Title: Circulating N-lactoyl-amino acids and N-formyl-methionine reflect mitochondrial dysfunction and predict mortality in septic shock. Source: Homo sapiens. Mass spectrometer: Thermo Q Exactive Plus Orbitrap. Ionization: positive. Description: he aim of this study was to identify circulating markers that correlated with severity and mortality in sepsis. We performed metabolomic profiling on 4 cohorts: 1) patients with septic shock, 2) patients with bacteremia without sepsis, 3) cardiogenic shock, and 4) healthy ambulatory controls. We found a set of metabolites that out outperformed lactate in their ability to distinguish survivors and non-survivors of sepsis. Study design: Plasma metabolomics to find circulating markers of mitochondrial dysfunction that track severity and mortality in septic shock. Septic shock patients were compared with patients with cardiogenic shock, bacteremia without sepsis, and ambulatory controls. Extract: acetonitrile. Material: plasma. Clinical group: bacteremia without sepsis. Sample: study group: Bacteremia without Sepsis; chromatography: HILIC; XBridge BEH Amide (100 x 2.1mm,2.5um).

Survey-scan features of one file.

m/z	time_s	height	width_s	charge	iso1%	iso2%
84.395	91	8.6e6	3	1	4	-
87.062	91	4.5e6	5	-	-	-
87.174	91	2.9e6	7	-	-	-
84.282	91	2.4e6	5	-	-	-
152.071	93	3.7e7	7	1	9	1
742.574	93	1.5e6	8	1	57	-
758.570	94	3.8e8	7	1	46	28
786.600	94	7.5e7	9	1	47	14
756.554	94	1.6e7	6	1	47	-
732.553	94	1.2e7	6	1	41	-
84.282	94	4.0e6	6	-	-	-
87.398	94	3.9e6	7	-	-	-
744.553	94	3.5e6	6	1	46	-
730.538	94	3.1e6	6	1	42	-
772.584	94	3.1e6	7	1	52	28
184.073	94	2.1e6	14	-	-	-
87.510	94	1.7e6	7	-	-	-
768.553	94	1.7e6	8	1	50	-
84.619	94	1.6e6	7	-	-	-
744.589	94	1.6e6	9	1	51	-
734.568	95	4.5e6	7	1	38	9
84.507	95	3.4e6	7	-	-	-
195.088	95	3.2e6	6	-	-	-
716.523	95	1.5e6	7	1	44	-
703.574	97	1.8e7	6	1	41	11
403.361	97	1.6e7	5	1	24	-
701.559	97	1.2e7	6	1	45	-
426.358	97	5.2e6	5	-	-	-
214.090	97	4.4e6	7	1	9	4
424.342	97	4.3e6	4	-	-	-
675.543	97	3.0e6	5	1	30	11
729.590	97	2.7e6	6	1	49	-
811.666	97	2.2e6	7	1	50	-
381.367	100	2.1e7	6	1	23	3
370.295	101	3.5e6	5	1	25	-
299.139	101	1.9e6	6	1	17	-
583.255	101	1.8e6	7	1	40	6
524.371	102	2.7e7	5	1	27	5
330.150	102	2.4e7	5	1	21	2
544.339	102	8.9e6	5	1	31	-
368.279	102	6.1e6	5	1	20	-
412.122	102	2.2e6	5	-	-	-
546.356	102	2.1e6	5	1	33	-
520.340	103	2.8e7	6	1	29	-
522.356	103	1.9e7	6	1	28	-
344.279	103	3.9e6	5	1	20	-
496.340	104	9.4e7	5	1	27	5
342.264	104	5.3e6	6	1	20	-
518.322	104	1.7e6	6	1	30	-
416.316	105	5.7e6	6	1	24	4
502.292	105	2.0e6	6	1	32	-
494.324	105	1.7e6	7	1	29	-
478.293	108	2.0e6	6	1	24	-
177.102	109	1.6e7	8	1	11	-
403.361	110	4.7e6	6	1	23	4
100.076	110	2.7e6	6	1	5	-
245.070	111	8.1e6	11	1	10	5
181.072	111	2.7e6	14	-	-	-
207.059	116	2.2e7	15	1	10	4
225.069	116	2.2e6	17	-	-	-
388.275	117	1.9e6	15	1	18	-
133.086	117	1.7e6	7	-	-	-
328.233	117	1.6e6	13	1	14	-
300.202	119	1.1e8	14	1	14	2
283.175	119	4.4e7	14	1	12	1
239.149	119	3.1e7	13	1	12	1
256.175	119	1.3e7	13	1	11	-
195.123	119	1.3e7	13	1	8	-
393.209	119	5.8e6	17	1	19	-
453.209	119	4.5e6	17	1	23	8
497.235	119	4.2e6	17	1	27	8
349.183	119	3.3e6	15	-	-	-
372.231	119	3.2e6	17	1	21	-
344.206	119	2.0e6	15	-	-	-
416.285	119	1.7e6	18	-	-	-
344.228	121	3.3e8	15	1	16	2
89.060	121	3.9e6	17	1	6	5
372.258	121	2.0e6	15	-	-	-
365.157	121	2.0e6	17	1	23	-
133.086	121	1.9e6	7	-	-	-
388.254	122	4.4e8	17	1	17	3
432.280	122	3.4e8	18	1	20	3
476.306	122	2.2e8	19	1	22	4
327.201	122	3.6e7	15	1	17	-
371.227	122	1.8e7	17	-	-	-
437.235	122	6.4e6	17	1	23	4
481.262	122	5.0e6	15	1	28	5
409.183	122	4.7e6	15	-	-	-
525.288	122	3.1e6	17	1	40	8
541.262	122	2.8e6	15	1	28	-
569.314	122	1.6e6	14	-	-	-
415.253	123	5.7e6	18	1	22	5
151.096	124	1.9e6	11	-	-	-
520.333	126	1.1e8	19	1	24	5
185.128	126	2.8e7	13	1	10	-
126.091	126	2.4e6	13	1	8	-
459.279	126	1.9e6	17	1	27	-
564.359	127	5.1e7	19	1	26	6
608.385	128	1.9e7	19	1	29	7
193.097	129	1.0e7	12	1	10	-
